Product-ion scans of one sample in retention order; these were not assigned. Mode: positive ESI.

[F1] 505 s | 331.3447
103.072:86 107.967:60 127.147:88 145.015:64 156.988:58 197.225:62 218.864:78 247.173:64 283.274:76 289.152:60 290.908:96 295.187:60 295.234:74 313.319:86 329.079:78 329.154:50 329.242:100

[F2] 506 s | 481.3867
125.057:73 227.128:48 251.021:61 262.875:47 271.164:56 284.263:61 297.160:64 298.152:100 353.297:58 354.735:61 391.934:72 394.906:53 403.883:77 417.222:48 418.914:83 422.273:56 424.120:45 430.331:59 439.149:75 441.220:47 441.328:45 458.219:48 466.722:47 467.361:53 475.422:52 479.305:66 479.366:59 479.405:64

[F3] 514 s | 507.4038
127.142:75 133.085:71 146.086:73 153.071:57 154.911:48 177.088:58 193.121:58 217.101:54 219.132:45 237.094:59 246.861:77 249.183:84 297.314:55 379.083:59 380.281:33 409.405:46 413.053:46 421.223:33 435.906:46 449.801:29 464.820:54 467.359:58 468.340:39 496.053:36 503.496:70 504.401:73 504.805:55 505.339:100

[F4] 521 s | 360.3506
104.980:36 113.144:38 157.993:59 223.208:54 226.952:65 267.259:77 279.728:78 279.818:14 281.705:54 285.271:36 285.788:30 312.225:85 330.250:57 337.702:59 341.304:100 343.081:42 358.235:43 358.263:64

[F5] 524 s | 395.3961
91.068:32 95.088:34 111.115:27 111.934:39 131.004:35 131.104:34 132.097:41 133.097:44 133.117:41 144.087:29 145.107:28 157.103:33 159.117:31 161.135:34 187.153:34 241.188:29 247.245:60 249.255:27 255.083:35 255.210:28 255.235:33 273.272:27 275.277:32 289.291:39 311.284:28 393.217:49 393.252:34 393.296:100

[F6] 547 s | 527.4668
104.998:41 141.048:47 233.215:24 276.863:23 309.995:27 327.212:20 333.713:30 382.445:21 386.269:26 393.223:21 417.917:27 437.111:27 474.411:32 493.759:37 495.339:28 497.716:32 511.287:25 520.417:30 521.866:21 524.338:32 525.242:29 525.286:100 525.606:25

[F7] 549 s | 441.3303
113.952:75 133.105:75 135.006:79 214.059:75 235.952:88 244.941:98 259.122:96 285.132:100 302.729:63 314.994:85 371.172:75 372.908:100 382.301:27 394.250:79 397.985:67 399.161:79 423.386:44 432.439:40 439.245:77 439.382:58

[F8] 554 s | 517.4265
135.002:28 194.990:19 206.985:26 233.111:100 233.161:27 234.116:45 261.142:23 270.974:55 271.984:36 301.201:26 313.319:37 315.006:88 316.735:34 336.957:22 340.829:22 350.929:24 380.219:37 381.295:28 389.216:20 400.857:23 415.309:27 483.781:25 501.386:18 501.422:26 512.868:18 514.357:25 515.306:18 515.359:47

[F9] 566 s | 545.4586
135.002:29 165.082:27 184.889:27 219.934:30 261.140:100 270.974:62 272.979:28 292.839:27 304.977:30 329.364:27 339.977:31 343.055:33 345.085:27 359.039:27 361.918:33 377.147:27 406.972:32 433.975:32 474.953:26 479.369:28 486.836:38 498.267:35 499.262:29 542.294:31 542.562:30 543.242:36 543.394:44 543.560:66

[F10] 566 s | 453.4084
86.033:75 133.101:72 137.915:93 151.149:55 175.147:63 180.181:90 203.183:43 215.179:68 217.124:78 243.206:63 252.900:68 257.229:68 269.279:73 270.973:83 273.183:42 289.172:65 303.228:57 308.235:77 315.007:78 316.002:58 317.252:63 324.897:62 393.346:70 413.267:72 421.361:100 451.117:88 451.229:62 451.267:90

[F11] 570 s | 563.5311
117.090:18 126.911:9 132.983:10 133.981:9 135.002:12 141.163:11 153.157:8 175.128:9 180.146:8 255.264:16 270.976:11 280.770:10 281.300:10 282.296:12 298.264:10 309.235:11 313.310:27 314.316:9 324.280:10 359.034:8 362.911:17 449.226:11 467.246:8 474.934:8 536.478:9 538.748:8 560.378:10 561.411:100

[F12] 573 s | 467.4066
80.958:96 175.033:89 186.171:80 197.141:64 206.890:88 217.107:59 265.966:100 267.987:43 270.970:68 283.106:73 298.355:98 303.107:89 317.011:38 332.006:77 340.961:73 359.032:89 382.357:46 393.334:54 402.696:52 420.867:77 421.353:57 437.844:75 450.840:55 459.314:84 463.250:93 465.206:100 465.249:75 465.420:63

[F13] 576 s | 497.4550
134.835:61 198.157:58 226.948:100 256.177:68 282.199:53 295.956:43 314.997:51 360.976:76 362.229:38 362.941:46 379.175:46 381.317:37 422.657:51 425.362:47 431.087:72 448.367:46 455.322:45 458.959:72 464.180:67 464.695:57 467.402:47 483.413:57 494.405:47 494.551:47 494.586:47 495.239:57 495.370:59 495.800:54

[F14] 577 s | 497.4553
158.967:34 226.229:100 226.952:99 265.962:76 283.153:52 290.145:80 294.930:66 298.097:35 332.892:49 362.928:34 367.421:44 404.155:66 417.156:61 441.822:66 447.302:44 456.129:48 458.968:48 467.514:39 475.908:35 477.441:61 491.339:42 494.558:55 495.228:52 495.268:58 495.386:52 495.572:59

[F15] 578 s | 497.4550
92.052:34 109.143:48 217.115:40 221.912:35 225.114:46 226.952:100 265.955:48 294.957:39 331.089:31 331.179:58 357.140:26 362.918:22 381.880:35 386.843:36 420.373:42 423.307:31 425.365:31 428.206:32 431.342:26 463.275:36 467.508:40 491.435:25 494.338:36 494.577:30 495.256:39 495.294:21 495.386:66 495.560:25

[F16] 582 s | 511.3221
119.068:10 135.004:9 142.938:100 143.175:7 144.933:11 145.051:5 146.922:5 263.203:9 271.101:5 288.080:10 304.977:10 306.975:8 315.001:7 355.912:6 367.337:9 443.420:7 453.777:7 469.331:10 491.462:9 495.347:10 503.075:12 508.868:8 509.263:15 509.319:16 509.375:8 509.591:9

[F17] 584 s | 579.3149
83.881:10 94.097:9 107.006:10 143.083:10 164.919:100 166.920:11 210.920:15 210.949:10 217.016:8 223.091:9 243.939:11 255.229:11 264.147:11 270.985:12 295.313:10 310.006:10 354.007:12 440.158:8 484.012:8 512.286:9 512.948:10 521.393:8 542.956:15 576.455:11 576.611:10 576.863:8 577.394:8 577.503:9

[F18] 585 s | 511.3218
109.882:12 124.042:16 135.001:10 139.079:12 142.938:100 144.935:16 185.081:11 185.133:9 197.082:13 226.947:12 262.891:13 265.780:10 266.966:14 294.951:11 304.967:10 315.005:11 359.032:12 399.233:10 469.327:25 479.365:16 508.330:12 508.590:11 509.125:10 509.217:14 509.259:11 509.315:16 509.342:10 509.426:10

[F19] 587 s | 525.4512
109.097:81 132.993:68 158.908:59 192.187:68 227.200:47 249.201:78 251.832:100 265.965:66 268.956:54 273.262:78 286.798:49 297.908:66 301.273:59 323.042:75 325.845:46 338.056:50 423.243:50 424.250:63 482.306:54 498.280:82 504.465:57 515.214:49 516.674:56 519.369:53 522.157:47 522.426:75 523.275:88 523.612:47

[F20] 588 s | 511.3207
98.122:8 135.004:7 137.079:6 142.939:100 144.931:18 160.945:6 242.924:8 264.121:6 264.927:8 270.971:8 271.317:7 309.988:8 314.987:7 353.019:8 362.930:6 373.012:6 393.357:7 453.781:7 469.327:12 469.361:9 475.829:8 507.782:9 508.335:8 508.572:7 509.262:8 509.361:6 509.380:14 509.430:8

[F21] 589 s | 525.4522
135.004:39 142.066:81 150.978:45 226.951:100 243.085:51 255.932:42 272.128:61 285.216:48 287.962:43 295.121:60 302.902:61 303.231:51 331.089:45 335.288:57 352.261:45 363.184:46 389.974:43 392.308:58 398.298:45 441.215:42 451.393:49 472.137:49 522.425:47 522.607:71 523.258:80 523.308:44 523.363:52 523.823:47

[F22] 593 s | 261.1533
135.001:31 163.859:14 198.167:47 203.058:47 218.958:36 259.113:100

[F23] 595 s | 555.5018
95.038:24 136.009:40 142.937:24 144.936:29 226.954:25 313.001:36 315.002:45 342.977:26 352.896:36 372.953:26 385.100:31 388.328:24 411.670:22 422.027:31 434.750:24 444.036:23 467.379:32 469.188:26 512.299:27 514.283:29 518.330:31 552.355:39 552.405:41 552.648:29 552.766:24 552.882:27 553.427:100 553.919:59

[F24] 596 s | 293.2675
158.958:23 160.132:100 174.820:14 222.111:8 226.960:12 265.176:12 273.182:16 291.043:10

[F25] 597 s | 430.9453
92.892:16 157.957:19 158.024:16 158.969:24 195.122:18 217.244:14 224.937:15 226.949:100 257.101:22 269.304:15 274.166:22 294.941:17 294.977:25 295.935:14 317.070:19 331.813:14 333.155:18 360.030:17 361.202:20 362.924:39 363.930:17 364.010:17 411.354:16 415.234:17 428.317:17 428.716:22 429.176:16 429.315:32

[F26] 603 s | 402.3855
169.151:8 283.264:100 284.264:62 284.292:52 290.293:26 297.300:69 307.191:36 350.161:36 362.205:41 383.332:39 399.880:52

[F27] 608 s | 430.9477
158.962:29 226.952:100 292.927:14 316.989:8 319.034:11 364.942:19 387.263:12 393.353:24 427.314:27 429.318:23

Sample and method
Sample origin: Homo sapiens
Mass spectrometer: maXis
Preparation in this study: Moist swabs (50% ethanol), extracted in ethanol-water (1:1); reverse-phase C18 LC, ESI positive, Bruker maXis Impact MS/MS.
Clinical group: healthy
Extract: ethanol-water (1:1)
Material: skin swab
Method: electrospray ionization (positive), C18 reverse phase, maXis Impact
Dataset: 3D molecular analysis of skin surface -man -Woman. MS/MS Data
